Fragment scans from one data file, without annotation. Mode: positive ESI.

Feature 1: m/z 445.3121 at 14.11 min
445.3156, 100 / 445.3123, 18 / 401.1306, 5 / 399.2560, 4 / 196.0610, 5 / 177.0916, 6 / 123.1192, 2

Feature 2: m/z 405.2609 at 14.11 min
405.2652, 93 / 405.2620, 100 / 405.2588, 41 / 374.1321, 9 / 339.1662, 6 / 339.1138, 6 / 325.2780, 5 / 185.0482, 6 / 142.0624, 5 / 142.0587, 11

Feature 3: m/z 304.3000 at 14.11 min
304.3034, 100 / 304.3006, 35 / 213.2451, 2 / 212.2402, 3 / 212.2379, 9 / 212.2355, 3

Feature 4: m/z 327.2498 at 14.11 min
327.2533, 100 / 327.2504, 67 / 327.2476, 38 / 309.2578, 7 / 298.0834, 6 / 287.1307, 5 / 282.2673, 9 / 111.1326, 12 / 97.0664, 8

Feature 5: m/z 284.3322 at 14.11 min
284.3340, 99 / 240.2337, 18 / 186.2238, 100 / 116.1439, 25 / 99.0821, 21

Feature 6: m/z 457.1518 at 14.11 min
457.1582, 59 / 457.1548, 100 / 457.1515, 39 / 324.9019, 19 / 322.8799, 35 / 254.9524, 25 / 238.9080, 25 / 184.9794, 23 / 107.9685, 17 / 98.0357, 30

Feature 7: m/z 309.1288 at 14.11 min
309.1327, 100 / 309.1299, 58 / 251.1691, 13 / 242.0496, 6 / 169.1042, 8

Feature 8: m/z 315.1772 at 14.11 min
315.1801, 100 / 315.1773, 76 / 294.0456, 12 / 198.9927, 47 / 179.0337, 30 / 102.9783, 27

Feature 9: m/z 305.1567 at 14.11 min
305.1585, 100 / 305.1558, 28 / 238.0075, 8 / 126.9750, 5

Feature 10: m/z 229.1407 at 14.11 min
229.1444, 44 / 229.1420, 100

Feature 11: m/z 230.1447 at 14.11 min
230.1478, 79 / 230.1454, 45 / 230.1430, 67 / 212.1320, 64 / 184.0907, 49 / 154.0724, 26 / 126.0915, 46 / 116.0639, 71 / 96.0570, 100

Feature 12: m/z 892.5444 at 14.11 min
892.5529, 45 / 892.5435, 100 / 892.5388, 32 / 892.5341, 25 / 609.3268, 25 / 222.1443, 37 / 175.1015, 29 / 133.1143, 38 / 133.0870, 51 / 133.0669, 47

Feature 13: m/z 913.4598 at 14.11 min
913.4659, 100 / 911.7808, 11 / 911.5040, 17 / 833.5695, 31 / 777.4524, 19 / 775.3785, 17 / 170.0899, 14

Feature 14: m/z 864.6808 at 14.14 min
201.2438, 13 / 201.2415, 6 / 200.2430, 14 / 200.2407, 100 / 200.2385, 27

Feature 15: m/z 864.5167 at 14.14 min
373.2218, 25 / 133.1034, 21 / 133.0888, 27 / 133.0870, 25 / 133.0851, 24 / 115.0752, 18 / 105.0752, 27 / 105.0719, 34 / 105.0703, 56 / 105.0687, 100

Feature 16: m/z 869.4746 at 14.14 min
869.4807, 100 / 862.5284, 2 / 826.2219, 8 / 400.2386, 5 / 335.2574, 7 / 185.1234, 7

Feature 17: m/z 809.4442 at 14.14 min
809.4469, 100 / 809.4379, 34 / 807.5192, 5 / 807.4384, 8 / 807.4294, 12 / 694.3132, 5 / 409.2227, 7 / 375.1476, 6 / 171.0641, 11 / 111.0426, 9

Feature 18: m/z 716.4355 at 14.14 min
716.4433, 93 / 716.4391, 100 / 716.4348, 58 / 716.4306, 61 / 681.3535, 23 / 148.9877, 25 / 133.0870, 22 / 105.0719, 100 / 105.0703, 79 / 105.0687, 35

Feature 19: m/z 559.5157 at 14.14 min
559.5221, 31 / 559.5183, 100 / 559.5146, 15 / 254.2590, 2

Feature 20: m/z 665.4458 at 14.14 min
665.4510, 75 / 665.4469, 100 / 665.4429, 35 / 665.4388, 31 / 663.4672, 28 / 599.2966, 26 / 535.3171, 24 / 199.0952, 23 / 133.0870, 26 / 101.0613, 23

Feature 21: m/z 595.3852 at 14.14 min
595.3918, 65 / 595.3842, 67 / 595.3765, 62 / 245.1771, 23 / 188.9552, 28 / 173.1185, 46 / 101.0645, 41 / 101.0629, 34 / 101.0613, 84 / 101.0597, 100

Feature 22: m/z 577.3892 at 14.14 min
577.3955, 100 / 577.3917, 37 / 577.3879, 30 / 575.3696, 7 / 575.2900, 8 / 559.3912, 5 / 559.3875, 5 / 443.2105, 8 / 149.0976, 7 / 142.9415, 10

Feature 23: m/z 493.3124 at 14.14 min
493.3167, 100 / 493.3132, 60 / 491.3427, 4 / 399.2623, 5 / 343.2235, 4 / 200.0999, 5 / 171.0682, 4 / 142.0606, 4 / 127.0391, 8 / 112.0490, 4

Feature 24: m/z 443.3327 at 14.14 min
443.3369, 100 / 443.3336, 46 / 443.3303, 22 / 399.2560, 19 / 399.2528, 13 / 299.1621, 13 / 299.1593, 13 / 199.0751, 12 / 119.0900, 12 / 98.9861, 17

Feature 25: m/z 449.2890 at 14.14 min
449.2928, 66 / 449.2894, 100 / 449.2860, 21 / 348.1006, 6 / 198.1754, 6 / 171.0579, 6 / 133.0906, 5 / 107.0493, 6 / 101.0597, 6 / 95.0452, 7

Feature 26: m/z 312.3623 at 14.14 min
312.3697, 51 / 312.3669, 82 / 312.3641, 100 / 312.3613, 52 / 312.3585, 16 / 312.2328, 1 / 312.1686, 1

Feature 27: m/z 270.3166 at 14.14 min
270.3191, 100 / 270.3165, 34 / 186.2259, 1 / 186.2238, 2

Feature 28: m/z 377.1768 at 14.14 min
377.1796, 100 / 377.1765, 69 / 377.1734, 19 / 304.1435, 7 / 293.9941, 7 / 292.9438, 6 / 241.0083, 8 / 174.0137, 7 / 156.0777, 7 / 98.0372, 7

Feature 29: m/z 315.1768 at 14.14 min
315.1801, 100 / 315.1773, 59 / 315.1745, 57 / 219.1281, 12 / 189.0551, 5 / 179.0337, 19 / 178.0117, 14 / 163.9997, 12 / 139.0853, 14 / 132.9885, 8

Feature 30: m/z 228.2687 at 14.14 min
228.2721, 100 / 228.2697, 71 / 116.1456, 9 / 116.1439, 26

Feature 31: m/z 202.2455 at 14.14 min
202.2471, 100 / 118.1519, 6 / 117.1475, 36 / 116.1456, 50

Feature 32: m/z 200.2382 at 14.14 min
200.2407, 100 / 200.2385, 87 / 200.2363, 13 / 117.1475, 1 / 116.1473, 1 / 116.1456, 6 / 116.1439, 8 / 116.1422, 1

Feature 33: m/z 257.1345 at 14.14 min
257.1371, 100 / 257.1346, 28 / 240.1651, 16 / 198.9971, 26 / 156.9872, 20 / 126.9732, 19 / 115.1413, 9 / 115.0531, 30

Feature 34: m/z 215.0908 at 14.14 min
215.0929, 100 / 215.0906, 62 / 176.1213, 50 / 172.9917, 78

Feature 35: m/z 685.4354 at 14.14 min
685.4433, 60 / 685.4391, 100 / 685.4350, 16

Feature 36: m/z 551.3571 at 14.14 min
551.3621, 100 / 551.3585, 48 / 551.3547, 46 / 551.3510, 52 / 511.3401, 10 / 337.1669, 10 / 315.1857, 11 / 217.1815, 11 / 127.0409, 11 / 111.0443, 17

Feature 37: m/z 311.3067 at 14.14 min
311.3093, 90 / 311.3065, 77 / 294.2814, 15 / 268.2990, 86 / 197.2222, 80 / 167.8816, 11 / 166.1681, 45 / 100.1135, 100

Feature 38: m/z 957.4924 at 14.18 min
957.4995, 100 / 955.4957, 21 / 955.3443, 18 / 831.3035, 14 / 801.5533, 13 / 724.4854, 14 / 587.4943, 16 / 404.8549, 44 / 123.9447, 29 / 117.0825, 39

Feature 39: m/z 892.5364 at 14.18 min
892.5435, 100 / 892.5388, 37 / 890.3024, 24 / 760.5767, 27 / 343.0186, 45 / 133.0870, 26 / 131.0873, 29 / 105.0719, 42 / 105.0703, 55 / 105.0331, 32

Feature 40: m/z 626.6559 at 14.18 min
626.6666, 60 / 626.6587, 100

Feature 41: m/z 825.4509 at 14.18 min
825.4590, 19 / 825.4545, 66 / 825.4500, 100 / 823.5668, 17 / 823.1950, 15 / 821.8762, 9 / 671.4528, 7 / 169.0836, 23 / 156.0816, 16 / 120.9910, 19

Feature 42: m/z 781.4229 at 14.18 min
781.4319, 21 / 781.4275, 100 / 781.4231, 31 / 781.4186, 17 / 702.3184, 8 / 612.3420, 11 / 383.1601, 7 / 155.0705, 11 / 111.0426, 9 / 99.0836, 7

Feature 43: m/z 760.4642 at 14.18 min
760.4720, 44 / 760.4677, 89 / 760.4634, 100 / 760.4590, 28 / 760.4547, 59 / 133.0888, 29 / 133.0870, 27 / 105.0735, 59 / 105.0719, 28 / 105.0687, 31

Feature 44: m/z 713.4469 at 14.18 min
713.4517, 28 / 713.4475, 32 / 713.4433, 100 / 713.4391, 54 / 711.4692, 29 / 711.3765, 40 / 707.4874, 28 / 670.5114, 39 / 668.4792, 32 / 441.1104, 32

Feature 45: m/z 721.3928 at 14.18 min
721.4007, 66 / 721.3965, 100 / 721.3922, 48 / 721.3879, 54 / 705.4293, 4 / 558.3303, 4 / 214.1067, 11 / 156.0757, 5 / 106.0754, 5 / 96.0555, 8

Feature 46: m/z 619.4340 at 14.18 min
619.4403, 100 / 604.4101, 60 / 486.0711, 29 / 133.0742, 30 / 121.0919, 61

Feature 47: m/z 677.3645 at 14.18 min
677.3705, 44 / 677.3665, 100 / 677.3624, 64 / 677.3582, 27 / 609.3424, 11 / 456.1384, 6 / 230.1190, 8 / 142.0587, 7 / 140.0785, 9 / 112.0507, 7

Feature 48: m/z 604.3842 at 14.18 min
604.3829, 48 / 604.3790, 100 / 475.2377, 85 / 264.1657, 48 / 207.1077, 42 / 207.1055, 45 / 177.1336, 70 / 177.1294, 67 / 163.0782, 55 / 121.0675, 52

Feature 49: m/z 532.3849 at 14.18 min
532.3925, 21 / 532.3889, 100 / 532.3853, 32 / 530.3781, 21 / 515.3681, 28 / 463.2773, 25 / 397.2314, 25 / 277.2165, 68 / 147.0804, 40 / 107.0869, 37

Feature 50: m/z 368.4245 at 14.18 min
368.4290, 62 / 368.4259, 100 / 95.0853, 7

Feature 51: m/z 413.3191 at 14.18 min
413.3247, 100 / 413.3215, 49 / 413.3183, 31 / 371.1670, 26 / 345.2348, 17 / 271.1590, 12 / 234.1252, 18 / 133.0924, 13 / 133.0906, 29 / 131.0765, 11

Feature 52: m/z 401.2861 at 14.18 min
401.2889, 100 / 361.2453, 4 / 316.1993, 3 / 299.1648, 4 / 200.0798, 4 / 199.0751, 4 / 117.0740, 6

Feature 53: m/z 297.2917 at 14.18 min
297.2927, 100 / 297.2900, 56 / 254.2993, 50 / 187.2257, 31 / 186.2259, 57 / 186.2238, 16 / 184.2086, 52

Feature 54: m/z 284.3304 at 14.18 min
284.3340, 100 / 240.2361, 9 / 198.2243, 8 / 186.2216, 7

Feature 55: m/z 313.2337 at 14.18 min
313.2361, 100 / 297.1701, 6

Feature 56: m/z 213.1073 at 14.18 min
176.1192, 100 / 176.1108, 69 / 155.0725, 88 / 133.0815, 60 / 132.0680, 92 / 114.0384, 74

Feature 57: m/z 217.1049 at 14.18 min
217.1093, 100 / 217.1069, 75

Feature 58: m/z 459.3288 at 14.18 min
415.2450, 100 / 228.1360, 71

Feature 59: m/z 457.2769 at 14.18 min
457.2765, 100 / 420.2188, 27 / 412.2492, 26 / 327.2047, 14 / 213.0536, 11

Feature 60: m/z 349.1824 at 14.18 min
349.1864, 100 / 259.1175, 3 / 237.9539, 3 / 147.0056, 6 / 98.0607, 7 / 97.0290, 8

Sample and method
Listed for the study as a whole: Penicillium atramentosum, Vibrio cholerae O1 biovar El Tor
Instrument: timsTOF fleX
Study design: Raw timsTOF fleX data were converted to open formats (mzML, imzML) with the TIMSCONVERT workflow to preserve ion mobility data. Samples include extracts from Penicillium atramentosum and Vibrio cholerae, alongside a methanol solvent control.
Preparation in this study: LC-TIMS-MS/MS and MALDI-TIMS-qTOF imaging on a timsTOF fleX; samples at 1 mg/mL in methanol.
This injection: method: timsTOF fleX
Data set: TIMSCONVERT Raw Data LC-TIMS-MS/MS MALDI-TIMS-qTOF-DD MAALDI-TIMS-qTOF-IMS
